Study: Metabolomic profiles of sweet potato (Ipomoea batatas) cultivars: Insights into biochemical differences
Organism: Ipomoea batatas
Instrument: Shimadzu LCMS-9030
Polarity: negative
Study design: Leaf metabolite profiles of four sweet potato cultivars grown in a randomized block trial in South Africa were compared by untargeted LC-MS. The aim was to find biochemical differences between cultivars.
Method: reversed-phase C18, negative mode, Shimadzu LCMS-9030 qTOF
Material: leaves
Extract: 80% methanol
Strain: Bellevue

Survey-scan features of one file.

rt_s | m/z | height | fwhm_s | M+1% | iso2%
181 | 707.6294 | 1.5e3 | 1 | - | -
181 | 353.7696 | 1.2e3 | 2 | - | -
181 | 354.0112 | 9.1e2 | 3 | - | -
181 | 191.1375 | 1.8e3 | 1 | - | -
181 | 707.4324 | 1.2e3 | 2 | - | -
181 | 708.6436 | 1.0e3 | 2 | - | -
181 | 353.6000 | 2.2e3 | 8 | - | -
181 | 709.3399 | 2.0e3 | 3 | - | -
181 | 707.5482 | 1.3e3 | 2 | - | -
181 | 708.6050 | 1.3e3 | 2 | - | -
181 | 709.3692 | 1.3e3 | 5 | - | -
182 | 707.9834 | 3.0e3 | 1 | - | -
182 | 709.3110 | 2.3e3 | 2 | - | -
182 | 707.4591 | 2.3e3 | 1 | - | -
182 | 709.5325 | 1.0e3 | 1 | - | -
182 | 353.6567 | 1.9e3 | 5 | - | -
182 | 708.0170 | 2.6e3 | 2 | 165 | -
182 | 707.7068 | 1.2e3 | 1 | 139 | -
183 | 354.3262 | 1.8e3 | 5 | - | -
183 | 729.3252 | 1.8e3 | 3 | - | -
183 | 707.0697 | 9.1e2 | 2 | - | -
183 | 708.3318 | 3.2e3 | 3 | - | -
183 | 707.8485 | 1.6e3 | 2 | - | -
183 | 353.5784 | 1.6e3 | 4 | - | -
183 | 354.0110 | 1.0e3 | 4 | - | -
183 | 353.6636 | 1.0e3 | 2 | - | -
183 | 353.6221 | 1.4e3 | 3 | - | -
183 | 708.9304 | 1.9e3 | 3 | - | -
183 | 708.4700 | 1.5e3 | 4 | - | -
184 | 707.8130 | 1.5e3 | 3 | - | -
184 | 354.7475 | 1.3e3 | 11 | - | -
184 | 708.5117 | 2.4e3 | 1 | - | -
184 | 709.3284 | 1.9e3 | 1 | - | -
184 | 354.0544 | 1.3e3 | 10 | - | -
184 | 353.3048 | 2.4e3 | 9 | - | -
184 | 353.5955 | 1.7e3 | 2 | - | -
184 | 353.9670 | 1.3e3 | 9 | - | -
184 | 708.0627 | 1.2e3 | 3 | - | -
184 | 860.2453 | 9.8e2 | 13 | - | -
184 | 465.0740 | 9.4e2 | 5 | - | -
184 | 708.0967 | 8.9e2 | 2 | - | -
185 | 389.0650 | 1.2e3 | 17 | - | -
185 | 857.3977 | 1.4e3 | 1 | - | -
185 | 723.1244 | 1.1e3 | 18 | - | -
185 | 435.0703 | 3.0e3 | 26 | - | -
185 | 729.3040 | 1.6e3 | 15 | - | -
185 | 707.0987 | 1.2e3 | 2 | - | -
185 | 193.0608 | 1.2e3 | 12 | - | -
186 | 708.9568 | 3.1e3 | 3 | - | -
186 | 353.8141 | 1.2e3 | 7 | - | -
186 | 708.1144 | 2.5e3 | 10 | - | -
186 | 353.0065 | 3.7e3 | 1 | 54 | -
186 | 353.4158 | 1.7e3 | 19 | - | -
186 | 709.5332 | 1.7e3 | 4 | - | -
186 | 762.1039 | 1.6e3 | 19 | - | -
187 | 710.1380 | 1.5e3 | 4 | - | -
187 | 354.0325 | 1.3e3 | 11 | - | -
187 | 353.4431 | 1.2e3 | 10 | - | -
187 | 352.0774 | 1.0e3 | 12 | - | -
187 | 707.0539 | 9.3e2 | 2 | - | -
187 | 709.3303 | 2.6e3 | 4 | - | -
187 | 191.1373 | 2.3e3 | 1 | - | -
187 | 710.1186 | 2.0e3 | 2 | - | -
187 | 356.0982 | 2.9e3 | 21 | - | -
187 | 732.1730 | 1.6e3 | 20 | - | -
187 | 709.5593 | 1.6e3 | 3 | - | -
187 | 729.3437 | 1.1e3 | 16 | - | -
187 | 745.1388 | 3.3e3 | 22 | 45 | -
188 | 707.6870 | 1.4e3 | 1 | - | -
188 | 707.4908 | 1.4e3 | 2 | - | -
188 | 353.8550 | 1.3e3 | 3 | - | -
188 | 707.9040 | 2.3e3 | 8 | - | -
188 | 353.3900 | 2.3e3 | 11 | - | -
188 | 708.7315 | 1.9e3 | 1 | - | -
188 | 708.6445 | 1.7e3 | 12 | - | -
188 | 707.4302 | 1.3e3 | 2 | - | -
188 | 353.8975 | 1.2e3 | 14 | - | -
188 | 453.0587 | 1.2e3 | 12 | - | -
188 | 707.0258 | 9.0e2 | 2 | - | -
188 | 708.8044 | 2.6e3 | 8 | - | -
188 | 353.6568 | 2.5e3 | 5 | - | -
188 | 710.1332 | 2.0e3 | 2 | - | -
188 | 354.3021 | 1.8e3 | 22 | - | -
188 | 707.5810 | 1.8e3 | 5 | - | -
188 | 710.5570 | 1.0e3 | 5 | - | -
189 | 709.0540 | 3.3e3 | 8 | - | -
189 | 708.7693 | 2.6e3 | 11 | - | -
189 | 354.2318 | 2.1e3 | 23 | - | -
189 | 354.4579 | 1.4e3 | 21 | 71 | -
189 | 715.1698 | 1.1e3 | 25 | - | -
189 | 353.7655 | 1.9e3 | 9 | - | -
189 | 709.4510 | 1.8e3 | 10 | - | -
189 | 707.4697 | 1.5e3 | 10 | 178 | -
189 | 708.0216 | 2.0e3 | 10 | 95 | -
189 | 354.4106 | 2.0e3 | 12 | - | -
189 | 707.7099 | 1.9e3 | 8 | - | -
189 | 730.3220 | 1.2e3 | 2 | - | -
189 | 709.9134 | 1.1e3 | 9 | - | -
189 | 710.6839 | 9.2e2 | 8 | - | -
190 | 707.9929 | 2.4e3 | 7 | - | -
190 | 353.5781 | 2.1e3 | 12 | - | -
190 | 354.2551 | 1.5e3 | 18 | 46 | -
190 | 353.6993 | 2.2e3 | 11 | - | -
190 | 708.9367 | 1.9e3 | 4 | - | -
190 | 354.3897 | 1.8e3 | 19 | 61 | -
190 | 707.6478 | 1.5e3 | 12 | - | -
190 | 353.5386 | 1.2e3 | 2 | - | -
190 | 708.7077 | 1.2e3 | 11 | - | -
190 | 709.7756 | 1.2e3 | 5 | 87 | -
190 | 709.1214 | 2.4e3 | 8 | - | -
190 | 707.7458 | 2.2e3 | 10 | 106 | -
190 | 353.6632 | 1.5e3 | 2 | - | -
190 | 354.6599 | 1.1e3 | 19 | - | -
190 | 709.3257 | 3.3e3 | 3 | - | -
190 | 353.5540 | 2.6e3 | 10 | - | -
190 | 707.9623 | 2.5e3 | 11 | 113 | -
190 | 707.9395 | 2.0e3 | 8 | - | -
190 | 325.0931 | 1.9e3 | 18 | - | -
190 | 709.5895 | 1.6e3 | 4 | - | -
190 | 352.0770 | 1.4e3 | 11 | - | -
190 | 354.7468 | 1.1e3 | 10 | - | -
190 | 354.7684 | 9.3e2 | 8 | - | -
191 | 353.9891 | 1.5e3 | 12 | - | -
191 | 353.4296 | 1.4e3 | 15 | - | -
191 | 707.6679 | 1.3e3 | 8 | - | -
191 | 353.2886 | 1.2e3 | 14 | - | -
191 | 744.6309 | 9.4e2 | 15 | - | -
191 | 353.8551 | 1.4e3 | 5 | - | -
191 | 710.3124 | 1.4e3 | 2 | - | -
191 | 708.6781 | 1.3e3 | 9 | - | -
191 | 706.1735 | 2.8e3 | 15 | - | -
191 | 707.6115 | 2.3e3 | 7 | - | -
191 | 353.7879 | 1.7e3 | 19 | - | -
191 | 354.8129 | 9.9e2 | 20 | - | -
191 | 353.5977 | 2.6e3 | 3 | - | -
191 | 708.5515 | 2.5e3 | 11 | - | -
191 | 353.3645 | 2.4e3 | 18 | - | -
191 | 708.4281 | 1.9e3 | 7 | - | -
191 | 353.9229 | 1.7e3 | 17 | - | -
191 | 354.4837 | 1.3e3 | 17 | - | -
191 | 353.8817 | 1.1e3 | 3 | - | -
191 | 658.1575 | 3.5e3 | 14 | - | -
191 | 707.7797 | 2.4e3 | 7 | - | -
191 | 707.8773 | 2.0e3 | 7 | - | -
191 | 353.8333 | 1.9e3 | 7 | - | -
191 | 709.5413 | 1.8e3 | 2 | - | -
191 | 354.1861 | 1.2e3 | 21 | - | -
191 | 709.8131 | 1.0e3 | 5 | - | -
191 | 710.6433 | 9.8e2 | 6 | - | -
192 | 708.8354 | 2.2e3 | 13 | 105 | -
192 | 707.5290 | 1.9e3 | 7 | - | -
192 | 354.2772 | 1.7e3 | 21 | - | -
192 | 708.0487 | 2.4e3 | 7 | - | -
192 | 708.3064 | 2.3e3 | 7 | - | -
192 | 708.8658 | 2.2e3 | 10 | - | -
192 | 708.4898 | 2.0e3 | 9 | - | -
192 | 709.6643 | 1.4e3 | 9 | - | -
192 | 354.5405 | 1.3e3 | 11 | - | -
192 | 723.1785 | 1.2e3 | 6 | - | -
192 | 707.8445 | 2.8e3 | 9 | - | -
192 | 707.4153 | 2.6e3 | 6 | - | -
192 | 721.1640 | 1.7e3 | 21 | - | -
192 | 710.0895 | 1.6e3 | 4 | - | -
192 | 710.0311 | 1.6e3 | 6 | - | -
192 | 709.6251 | 1.5e3 | 7 | 72 | -
192 | 353.9452 | 2.2e3 | 12 | - | -
192 | 709.4079 | 1.9e3 | 11 | - | -
192 | 354.5137 | 1.4e3 | 18 | - | -
192 | 353.9667 | 1.2e3 | 3 | - | -
193 | 353.3306 | 2.9e3 | 17 | - | -
193 | 353.6570 | 2.6e3 | 4 | - | -
193 | 353.4582 | 1.9e3 | 16 | - | -
193 | 353.5261 | 1.9e3 | 8 | - | -
193 | 708.6153 | 1.8e3 | 2 | - | -
193 | 354.4333 | 1.7e3 | 12 | - | -
193 | 353.0507 | 1.2e3 | 2 | - | -
193 | 556.5926 | 9.1e2 | 19 | - | -
193 | 711.1946 | 2.8e3 | 14 | - | -
193 | 710.5963 | 9.4e2 | 7 | - | -
193 | 708.9034 | 3.3e3 | 11 | - | -
193 | 729.3233 | 2.5e3 | 2 | - | -
193 | 354.3662 | 1.8e3 | 20 | - | -
193 | 355.2055 | 1.5e3 | 21 | - | -
193 | 707.4303 | 1.3e3 | 2 | - | -
193 | 707.4920 | 1.2e3 | 5 | - | -
193 | 443.0840 | 2.1e3 | 23 | - | -
193 | 354.0112 | 2.1e3 | 8 | - | -
193 | 727.1709 | 1.9e3 | 11 | 47 | -
193 | 709.3065 | 1.8e3 | 12 | - | -
193 | 354.0319 | 1.5e3 | 6 | - | -
194 | 708.1443 | 2.7e3 | 6 | - | -
194 | 353.4851 | 2.5e3 | 20 | - | -
194 | 385.0777 | 9.1e2 | 21 | - | -
194 | 353.6219 | 2.2e3 | 11 | - | -
194 | 368.0725 | 9.0e2 | 21 | - | -
194 | 354.2084 | 3.1e3 | 24 | - | -
194 | 353.3048 | 2.1e3 | 4 | - | -
194 | 353.6790 | 1.7e3 | 19 | - | -
194 | 354.6896 | 1.1e3 | 19 | - | -
195 | 354.3448 | 1.7e3 | 10 | - | -
